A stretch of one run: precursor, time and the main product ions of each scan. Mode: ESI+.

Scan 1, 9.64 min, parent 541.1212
m/z: 541.1202,301.0562,283.0453,149.0473,300.0639,283.2870,417.0342,281.0504,299.0578,418.0355,241.0933,282.0514,346.9734,284.0452,420.0323,357.0670,167.0535,346.0005,168.0580,267.0381,151.0422,415.0337,267.0026,282.2805,347.9871,441.8065,150.0487,284.8755
Relative: 100,5,5,4,3,2,2,2,2,2,2,2,1,1,1,1,1,1,1,1,1,1,1,1,1,1,1,1

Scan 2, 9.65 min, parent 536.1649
m/z: 299.0620,281.0514,149.0450,167.0547,415.0375,300.0642,239.0933,282.0491,221.0854,344.9788,341.0185,147.0664,225.0470,326.9691,416.0375,417.0393,223.0643,359.0287,283.0437,505.1068,345.9752,301.0651,356.0672,327.9655,282.2766,168.0634,346.9805,240.0986
Relative: 100,86,37,32,26,24,20,16,16,15,15,14,14,14,13,12,11,10,10,9,8,7,7,6,5,5,5,5

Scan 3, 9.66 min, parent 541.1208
m/z: 541.1203,301.0662,300.0614,283.0569,169.0319,299.0611,239.0923,226.0614,168.0625,167.0550,281.0583,283.0308,417.0575,328.9648,346.9697,348.9731,150.0460,221.0849,286.0202,302.0561,229.0048,149.0397,326.9578,168.0401,343.9805,342.0403,303.0560,436.9216
Relative: 100,5,3,3,3,3,2,2,2,2,2,1,1,1,1,1,1,1,1,1,1,1,1,1,1,1,1,1

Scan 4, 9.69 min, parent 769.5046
m/z: 195.0039,575.5100,179.1780,766.5738,617.2564,215.0140,357.1547,584.1566,175.1422,311.2513,156.9516,275.0710,576.4915,531.1149,400.8726,264.1710,767.6620,669.3088,587.7533,375.0545,767.3387,598.4871,532.4916,636.3990,609.0210,515.2837,662.9398,354.9807
Relative: 100,24,22,17,16,15,13,13,13,13,12,12,12,12,11,11,11,10,9,9,8,8,7,7,7,6,6,5

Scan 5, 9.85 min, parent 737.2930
m/z: 569.3826,570.3819,457.2581,735.4506,458.2622,359.0590,457.2894,369.2179,571.3818,249.1730,546.8857,404.0686,495.4202,430.9648,201.0980,394.9604,202.0441,569.2469,441.2377,404.7446,641.4885,651.9050
Relative: 100,32,18,13,13,11,10,8,8,8,8,7,6,6,6,6,5,5,5,4,4,4

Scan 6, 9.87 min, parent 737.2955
m/z: 569.3855,570.3839,457.2518,735.4620,571.3833,125.1004,469.1936,349.1673,115.1052,599.9531,611.0262,391.8882,205.0070,346.7617,457.3045,339.2919,350.9677,520.3685,734.9492,629.0418,419.0762,547.2026,359.0319,689.5063,701.2190,429.9844,571.3413,550.9550
Relative: 100,48,33,20,19,17,14,13,11,11,11,10,10,9,9,9,9,8,8,8,8,8,7,7,7,7,7,7

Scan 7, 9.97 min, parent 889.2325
m/z: 355.0714,359.0298,429.0891,299.0601,341.0164,239.0952,149.0471,221.0840,281.0526,356.0735,430.0927,285.0150,225.0419,400.9883,267.0029,167.0552,360.0335,342.0184,240.0971,416.0459,415.0381,357.0663,361.0272,344.0093,475.0062,282.0461,295.1084,301.0572
Relative: 100,87,61,59,53,52,43,40,38,37,26,25,24,23,22,21,21,19,16,15,12,11,11,10,10,9,9,9

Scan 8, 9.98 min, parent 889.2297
m/z: 355.0695,359.0295,299.0616,239.0949,429.0893,341.0192,225.0438,356.0736,415.0435,221.0836,281.0506,430.0914,149.0428,300.0593,431.0836,357.0722,167.0497,285.0103,222.0851,418.9966,301.0596,361.0280,360.0352,147.0675,344.9796,401.9867,342.0215,241.0914
Relative: 100,66,58,57,54,48,37,32,21,21,21,18,17,17,14,14,14,14,12,12,12,11,10,9,8,8,8,6

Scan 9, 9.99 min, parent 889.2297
m/z: 355.0715,359.0228,429.0854,167.0538,299.0613,225.0408,239.0936,221.0824,341.0199,430.0872,356.0697,415.0298,357.0733,207.0336,416.0346,240.0982,266.9978,342.0208,281.0495,361.0238,285.0092,282.0562,360.0270,343.0114,149.0454,281.0756,326.9720,295.1063
Relative: 100,56,53,49,47,44,44,35,32,26,25,23,20,19,18,17,17,17,16,16,16,15,14,13,13,13,13,13

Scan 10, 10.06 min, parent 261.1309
m/z: 261.1278,246.9069,238.8719,232.8801,175.9969,256.8992,210.8791,148.9705,133.9792,193.8732,192.8759,113.8586
Relative: 100,11,11,10,9,9,8,8,6,6,5,4

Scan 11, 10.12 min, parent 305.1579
m/z: 305.1547,218.8848,201.8900,135.9715,269.0388,217.8734,153.0237,154.9874,187.8767,218.9062,303.1277,253.9041
Relative: 100,13,12,10,10,9,8,8,8,8,7,7

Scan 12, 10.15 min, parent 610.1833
m/z: 355.0695,239.0941,285.0122,356.0728,299.0601,221.0866,267.0005,281.0526,149.0439,167.0542,300.0662,357.0680,400.9874,267.9989,241.0985,418.9991,287.0061,282.0516,147.0677,415.0370,283.0427,401.9864,286.0052,223.0831,344.9789,168.0579,402.9884
Relative: 100,42,41,37,35,25,23,23,17,14,13,13,12,12,8,8,8,8,8,7,7,6,5,5,5,4,4

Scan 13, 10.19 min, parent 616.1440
m/z: 616.1457,357.0663,356.0685,358.0653,359.0665,355.0716,241.0938,403.9932,239.0914,267.9996,266.9979,286.0121,282.0506,221.0858,240.0973,222.0912,149.0459,168.0571,287.0021,418.0412,284.0461,147.0674,493.0578,167.0515,361.0250,281.0524,402.9989,417.0363
Relative: 100,96,68,67,50,42,40,38,34,33,31,31,31,27,24,24,22,21,20,20,20,16,15,14,14,13,13,13

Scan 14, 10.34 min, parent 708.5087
m/z: 495.2669,551.3275,607.3927,663.4575,552.3318,496.2750,664.4608,706.4353,423.1278,439.2064,200.0843,608.3951,302.0591,271.0273,513.0355,554.3157,439.1478,464.1249,668.9207,470.9498,544.3389,363.1648,595.4595,688.4902,320.1241,496.3218,294.0084,609.3987
Relative: 100,77,70,54,53,29,11,10,9,9,9,9,7,7,7,7,7,7,7,7,7,6,6,6,6,6,6,6

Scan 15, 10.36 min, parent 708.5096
m/z: 551.3281,495.2646,607.3964,496.2675,663.4506,552.3369,608.3922,439.2068,664.4583,553.3391,606.2333,541.0347,665.4583,609.4413,487.0816,126.9565,383.1487,609.3680
Relative: 100,65,57,39,38,20,18,15,13,5,5,5,5,5,5,4,4,4

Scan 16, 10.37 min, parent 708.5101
m/z: 551.3220,495.2623,552.3279,663.4574,607.3942,608.3868,496.2650,439.2040,553.3386,664.4546,705.4393,609.3927,440.1928,678.9423,115.0670,496.3883,283.0113,607.4939,311.0243,248.0390,253.0124,194.0246,267.0445,627.9961,483.0181,498.9818,497.2823,694.4086
Relative: 100,98,59,54,53,37,36,24,20,15,13,10,10,10,9,9,9,9,9,8,7,7,7,7,7,7,6,6

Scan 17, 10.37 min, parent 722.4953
m/z: 685.4366,551.3310,663.4562,607.4019,495.2642,686.4636,496.2757,167.0556,608.3916,609.9606,665.4456,227.1319,329.1759,107.9659,283.0176,440.2056,432.0988,685.5285,246.9782,281.8428,607.4766,490.8943,519.1223
Relative: 100,23,19,15,9,8,8,7,6,6,5,5,5,5,5,5,5,5,4,4,4,4,4

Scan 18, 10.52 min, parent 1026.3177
m/z: 541.1214,467.1078,615.1356,617.1345,542.1144,543.1204,469.0992,286.0478,544.1132,211.0042,616.1260,281.0422,579.0390,574.0013,1023.2158,692.1670,433.0665,507.0838,873.2545,299.0784,505.1275,689.2004,467.0479,581.0998,282.0340,371.0901,252.0407,472.8375
Relative: 100,50,36,27,24,23,19,18,18,16,15,15,14,13,13,13,13,12,12,12,12,12,11,11,11,11,10,10

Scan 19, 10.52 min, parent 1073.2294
m/z: 541.1182,1006.2429,1003.2373,542.1169,1004.2467,615.1327,1005.2496,507.0966,508.0997,509.0892,582.1075,467.1015,616.1328,543.1100,468.1005,426.9624,617.1425,1008.2400,139.0771,346.0242,1007.2207,821.0785,581.1028,573.0693,450.9452,433.1293,1057.0461,173.0754
Relative: 100,63,60,58,58,55,54,49,39,37,32,29,28,23,21,18,18,18,16,14,14,13,12,12,11,11,11,10

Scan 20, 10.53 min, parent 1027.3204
m/z: 541.1224,615.1361,467.1128,543.1107,542.1224,468.1041,542.0840,508.0953,649.2298,545.1068,616.1370,507.0999,433.0754,587.0405,434.0720,583.1237,430.0915,361.0355,449.0879,544.1204,655.0977,654.0303,845.0200,584.1133,431.7286,685.0150,435.0747,207.0430
Relative: 100,43,42,41,32,28,18,16,15,15,15,15,15,15,14,14,14,13,12,12,12,11,11,11,10,10,9,9

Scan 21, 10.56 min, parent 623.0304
m/z: 540.0059,623.0323,477.9889,475.9927,558.0121,291.9356,414.9722,415.9695,455.9807,620.3767,393.9688,353.9537,269.9363,413.9817,232.9225,331.9495,165.9490,495.9902,204.9765,397.4094,559.4965,352.9408,155.0160,310.9362,620.4354,349.9751,557.4665,559.0233
Relative: 100,55,40,36,26,24,20,20,17,17,16,14,12,11,11,9,9,9,8,8,8,8,7,7,7,7,7,7

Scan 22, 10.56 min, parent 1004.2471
m/z: 1004.2361,355.0741,357.0812,356.0674,287.0096,430.0923,674.8766,432.0636,225.0415,606.9422,149.0398,372.1251,451.9881,358.0732,300.0720,547.0950,371.0964,446.0996,343.0197,668.0507,815.0419,341.0133,224.0686,838.9745,650.8975,299.0623,419.9604,223.0641
Relative: 100,23,18,17,14,13,9,9,9,8,8,8,8,7,7,7,7,7,7,7,7,6,6,6,6,6,6,6

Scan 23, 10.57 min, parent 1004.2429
m/z: 1004.2441,357.0665,355.0683,224.0653,360.0627,729.4228,866.0231,383.0040,837.7184,238.8749,373.0800,528.1774,359.0274,175.1301,272.9163,158.9603,448.1103,377.0786,879.4993,745.1233,186.9923,317.1639,420.9802,504.9780,216.9014,445.1156,849.0269,785.8699
Relative: 100,27,17,16,16,16,16,15,15,14,14,13,13,13,13,13,13,12,11,11,11,11,11,11,10,10,10,9

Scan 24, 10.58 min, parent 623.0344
m/z: 623.0285,540.0061,477.9897,393.9661,457.9850,351.9661,413.9853,373.9624,333.9405,541.0055,414.0177,186.9661,158.9641,129.0550,329.9673,455.9807,487.2767,475.9992,230.9594,331.9524,270.9670,332.0087,415.9706,288.0975,226.9629,288.9009,231.9064,295.0318
Relative: 100,88,54,38,32,24,24,21,17,17,16,16,15,15,15,15,15,15,15,15,15,14,14,14,14,14,14,14

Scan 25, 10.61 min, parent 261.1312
m/z: 261.1308,98.0879,204.8692,175.9989,231.7390
Relative: 100,10,9,7,4

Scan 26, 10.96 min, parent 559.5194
m/z: 205.0641,222.9773,374.9480,226.9465,188.0713,329.0303,475.1066,477.8146,177.0483,319.0596,162.9928,249.0513,389.1803,356.0459,456.0154,517.2023,361.9333,200.9869,189.9890,397.9837,369.3629,358.9842,423.1243,457.2658,359.2351,557.4256,503.4044
Relative: 100,100,90,88,86,82,77,77,76,76,72,71,64,59,59,59,58,57,56,56,53,52,47,46,44,39,33

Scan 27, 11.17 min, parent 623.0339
m/z: 540.0039,415.9639,477.9889,135.0028,415.9888,558.0161,204.9901,332.0596,174.0568,352.9388,289.9456,248.9174,488.2068,284.9933,291.9359,165.0223,269.9242,282.0715,290.0050,393.9679,414.9705,158.9597,476.9861,621.3524,486.9266,574.3651,299.1170,383.1097
Relative: 100,74,52,50,50,48,47,46,45,45,43,39,38,36,36,35,35,35,35,35,35,34,34,34,31,30,30,30

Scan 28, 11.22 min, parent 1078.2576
m/z: 1078.2690,355.0664,430.0927,373.0968,356.0708,357.0707,222.9793,1075.7227,445.1147,239.0934,429.0714,359.0275,311.0010,371.1006,448.1246,174.9632,225.0321,301.0584,268.9973,310.9748,433.0744,355.7109,300.0547,342.0197,232.0559,430.1333,358.0783,919.6790
Relative: 100,67,63,54,51,30,28,26,25,24,24,22,21,21,19,19,18,17,16,16,16,16,16,16,15,15,14,14

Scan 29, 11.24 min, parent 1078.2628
m/z: 1078.2666,430.0867,301.0556,343.0038,355.0672,359.0189,371.1009,297.0887,472.9477,439.2678,531.1724,281.0552,431.0674,357.0538,226.9522,818.9193,359.0834,501.1821,219.0000,821.0292,282.0459,368.0193,283.0363,445.1236,300.0527,318.9209,429.0821,419.9527
Relative: 100,88,70,61,50,42,41,41,40,38,38,38,36,34,32,32,31,30,29,29,28,28,27,26,26,26,26,26

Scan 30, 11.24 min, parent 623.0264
m/z: 623.0266,540.0116,455.9928,413.9797,169.0045,540.0759,579.0178,132.9857,558.0195,196.0443,477.9899,353.9522,334.9265,197.9503,245.0811,288.9341,583.0308,521.2236,620.5074,106.9657,286.9225,457.1687,365.9869,620.3857,217.0915,270.9854,464.9685,191.9552
Relative: 100,89,57,44,38,37,35,33,31,30,29,28,27,27,27,26,26,25,25,24,24,24,24,24,22,22,22,22

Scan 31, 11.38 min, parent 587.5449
m/z: 587.5432,519.2665,386.2449,571.3669,244.0245,210.0483,243.0643,315.9656,176.0631,328.1227,336.1804,226.9512,427.0127,281.0282,184.9713,500.9947,493.9434,408.0403,473.9347,350.9102,272.9699,301.1304,436.9748,456.8510,227.9940,283.1524
Relative: 100,24,20,20,19,19,18,17,17,16,16,14,12,11,11,11,11,10,10,9,9,7,7,7,6,6

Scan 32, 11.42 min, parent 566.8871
m/z: 226.9482,282.2793,310.3068,327.3329,160.0333,297.0002,309.3255,299.3066,511.1362,421.2345,236.9833,299.1189,565.3361,158.9650,382.9158,502.9839,380.9709,434.9918,428.9864,483.0038,150.0547,372.1925,295.0995,565.2503,227.0690,477.2239,310.8701
Relative: 100,74,46,20,18,17,17,16,16,16,15,14,14,13,13,13,13,12,12,11,11,11,10,10,10,8,5

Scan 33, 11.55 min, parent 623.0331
m/z: 623.0383,540.0037,558.0224,226.9522,475.9911,621.4288,415.9781,200.0172,469.2406,194.0379,207.0502,286.9984,373.1716,157.1147,184.9711,373.0034,621.3701,219.0036,349.9546,346.6982,311.1761,557.0406,621.5041,219.0609,270.0224,248.9856,371.9760,276.9931
Relative: 100,77,40,33,31,28,27,26,26,24,22,22,22,21,21,21,20,20,20,18,18,17,17,17,17,17,17,16

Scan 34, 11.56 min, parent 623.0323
m/z: 540.0051,623.0339,289.9529,558.0223,331.9555,477.9814,203.1268,455.9909,251.9838,395.9734,356.9549,254.9935,355.2388,271.9325,560.0218,226.9534,176.0748,280.9716,539.9451,245.9347,353.0166,230.9041,315.9579,621.4430,555.1939,619.3557,355.0680,309.9376
Relative: 100,75,54,47,41,32,31,29,28,28,25,25,24,23,23,22,22,21,21,21,20,20,19,19,18,18,17,17

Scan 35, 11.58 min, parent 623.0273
m/z: 539.9985,623.0341,476.0117,477.9815,455.9819,558.0291,229.9095,111.0364,158.9586,621.4230,393.9746,175.0371,329.9616,457.9857,213.0659,232.9157,226.9519,233.1117,352.9561,202.1324,349.0557,555.0601,184.8955,619.3614,182.9612,620.3994,132.9937,202.0212
Relative: 100,76,50,41,36,33,23,21,21,21,19,19,18,18,18,17,17,17,16,16,15,15,14,14,14,14,14,14

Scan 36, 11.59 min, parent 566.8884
m/z: 226.9535,158.9619,310.3053,524.9792,222.9815,433.0160,327.3401,184.0082,282.2660,473.2739,173.0766,498.3847,452.0026,311.3044,229.0585,352.0065,299.2968,545.8628,423.3254,501.7973,343.2191,283.0559,380.9941,564.3671,363.2198,475.1848,487.8648,447.1966
Relative: 100,38,26,19,18,17,16,16,16,16,15,13,12,11,11,11,10,10,9,9,9,8,8,8,7,6,6,6

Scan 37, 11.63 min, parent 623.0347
m/z: 540.0086,623.0314,476.0028,620.3665,394.9805,455.9889,477.9846,331.9888,558.0229,132.9680,200.0230,289.9453,621.3723,603.0645,282.9737,299.1944,290.9529,154.0587,479.9793,345.2001,129.9859,250.9402,200.9552,540.0757,285.9659,585.4116,290.9254,243.9366
Relative: 100,91,46,34,33,32,27,26,26,25,22,20,20,20,19,18,18,17,17,16,16,16,16,16,15,15,14,14

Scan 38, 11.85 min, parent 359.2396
m/z: 359.2369,224.0044,206.0159,201.0777,269.0742,292.1830,154.9874,313.1958,115.9675,232.0529,115.9390,357.2629,288.9618
Relative: 100,14,14,11,11,11,11,11,9,8,8,7,4

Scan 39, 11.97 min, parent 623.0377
m/z: 540.0024,558.0115,623.0366,478.0007,393.9800,289.9445,213.0175,274.9311,345.2393,250.9866,360.3344,540.9882,237.9142,352.9106,158.9655,216.9209,226.9525,333.9929,411.9747,485.1632,619.4304,203.0396,268.9182,222.9804,351.0081,563.4214,605.0086,258.9244
Relative: 100,93,56,55,42,31,29,29,27,25,24,24,24,24,23,23,23,23,23,23,23,21,21,21,21,21,20,20

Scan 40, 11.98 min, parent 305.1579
m/z: 305.1580,303.1596,231.1724,151.1047,150.1055,303.1061,110.0843
Relative: 100,14,13,12,11,11,7

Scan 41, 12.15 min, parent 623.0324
m/z: 623.0325,540.0019,558.0205,477.9916,413.9745,393.9691,475.9843,455.9923,415.9819,333.9417,167.9998,290.0081,216.9177,371.9667,416.9701,540.9980,177.1114,245.9389,478.9888,540.1963,411.9830,289.9459,602.0243,213.0042,188.0065,352.0149,291.9439,204.9837
Relative: 100,68,46,29,22,21,17,13,12,11,11,11,10,10,10,9,9,9,9,9,9,8,8,8,8,8,7,7

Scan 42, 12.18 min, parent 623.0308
m/z: 540.0040,623.0297,477.9868,558.0171,415.9738,476.0024,393.9761,413.9785,455.9833,353.9519,495.9883,541.0046,621.4104,125.9942,456.9964,229.9233,339.1631,478.9917,168.0053,333.9559,395.9601,285.9518,245.9286,297.1004,122.9846,210.9601,354.9384,581.2148
Relative: 100,72,50,31,16,16,14,14,11,8,8,7,7,6,6,6,5,5,5,5,5,5,5,4,4,4,4,4

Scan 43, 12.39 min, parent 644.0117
m/z: 644.0086,237.0551,113.0616,279.8104,155.0148,223.8808,331.8481,322.7935,288.9229,384.4435,444.8546,495.8111,517.6295,299.8682,393.7355,163.9645,238.9059,484.2202,141.1009,123.1155,149.0275,328.1944,568.0298,245.9033,271.0183,293.9292,316.8002,585.9257
Relative: 100,23,20,19,18,16,16,15,15,15,14,14,14,13,13,13,13,13,12,12,12,12,12,12,11,11,11,11

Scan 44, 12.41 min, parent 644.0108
m/z: 644.0055,133.9805,328.7825,179.0017,422.3766,622.0286,220.8684,232.9288,183.0027,266.1154,263.9650,484.4841,383.8962,320.9232,252.8667,399.7690,239.0289,236.9237,540.9189,232.8894,234.9203,286.8864,480.7792,161.9717,250.9415,256.8509,262.8344,535.6758
Relative: 100,18,18,17,15,14,13,12,12,12,12,12,12,11,11,11,11,10,10,10,10,10,10,10,10,10,10,9

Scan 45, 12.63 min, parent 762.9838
m/z: 677.9639,739.9525,695.9799,721.9575,477.9867,678.9514,602.0317,522.7340,721.8817,603.0359,331.9525,696.9758,487.2184,500.8783,540.0301,256.8739,503.9169,616.0682,540.1431,736.0057,318.7891,602.0865,705.9722,642.0924,622.1304,631.9514,190.8725,705.3508
Relative: 100,76,50,39,35,35,29,26,23,22,19,19,18,18,16,16,16,16,15,15,15,14,14,14,13,13,13,13

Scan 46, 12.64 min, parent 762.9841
m/z: 677.9528,721.9579,602.0189,695.9675,739.9659,393.9210,636.7661,539.9998,740.9672,705.9738,738.9667,246.9596,420.7811,539.2466,566.1454,500.0052,562.0201,230.8918,587.1754,622.0458,600.5742,696.9930,711.9512,358.1724,719.9634,373.9576,520.0062,506.7923
Relative: 100,63,62,39,35,24,19,19,18,15,15,14,14,13,13,13,13,12,12,12,12,12,12,11,11,11,11,10

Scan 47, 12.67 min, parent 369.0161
m/z: 300.0089,331.7446,258.9846,289.9923,276.3085,304.8296,138.9889,340.9218,341.2334,270.9682,115.9632,268.9762,230.8920,250.9710,166.1553,320.9557,355.9703,122.1506,283.9029,188.9132,289.9712,297.8852,308.1307,214.9105,303.9633,307.1324
Relative: 100,100,96,96,95,93,91,88,85,83,73,73,72,68,66,66,66,64,63,61,61,61,61,60,58,55

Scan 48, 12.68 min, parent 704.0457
m/z: 644.0068,644.9898,520.8568,220.8618,325.8951,118.9950,535.6462,149.9367,517.3184,188.9092,405.2261,576.2503,623.0718,622.0450,622.0154,482.7817,602.0419,204.8898,266.9262,389.0362,292.0130,331.9490,216.0980,281.8823,685.9623,700.9598,234.9355,531.7971
Relative: 100,13,12,11,11,11,10,10,10,9,9,9,9,8,8,8,8,8,7,7,7,7,7,7,7,7,7,7

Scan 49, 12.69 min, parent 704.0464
m/z: 644.0116,602.0368,622.0176,645.0023,586.2372,426.8743,129.1088,270.9066,524.7413,623.0229,292.9474,564.7650,376.8215,448.8234,511.2086,578.1115,221.8858,620.9706,615.9729,685.9623,376.2228,690.5801,133.9893,530.6736,266.9074,700.5740,449.7515,567.7493
Relative: 100,17,16,11,10,9,9,9,9,8,8,8,8,7,7,7,6,6,6,6,6,6,5,5,5,5,5,5

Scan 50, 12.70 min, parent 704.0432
m/z: 644.0128,645.0193,530.0339,602.0155,234.8269,157.0162,644.1098,326.2356,597.2228,580.5779,167.9478,216.9147,228.9652,421.9330,393.9705,185.8963,505.1313,538.0008,447.6816,254.9552,404.7894,424.8371,536.6601,697.6185,701.8271,244.8679,543.4816,523.2668
Relative: 100,27,20,19,18,17,16,15,15,13,13,13,13,12,12,12,12,12,11,11,11,11,11,11,11,11,11,11

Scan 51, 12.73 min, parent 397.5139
m/z: 115.9608,133.9707,286.9709,318.9714,297.9640,305.9787,157.9681,151.9802,188.9207,352.9496,113.9657,149.9809,287.9776,197.8888,319.9923,346.9860,375.2133,292.0356,269.9246,277.9661,328.3258,135.0715,371.9720,290.0009,352.0327,258.9228,338.9697,288.3235
Relative: 100,42,36,26,24,24,22,21,21,20,19,18,18,18,18,17,17,16,16,16,16,16,16,15,15,15,15,14

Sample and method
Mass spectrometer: maXis
Run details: method: C18 reversed phase, ESI positive, maXis Q-TOF; run type: blank
Study: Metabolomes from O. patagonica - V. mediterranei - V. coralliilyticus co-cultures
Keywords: Coral, vibrio, Coral bleaching
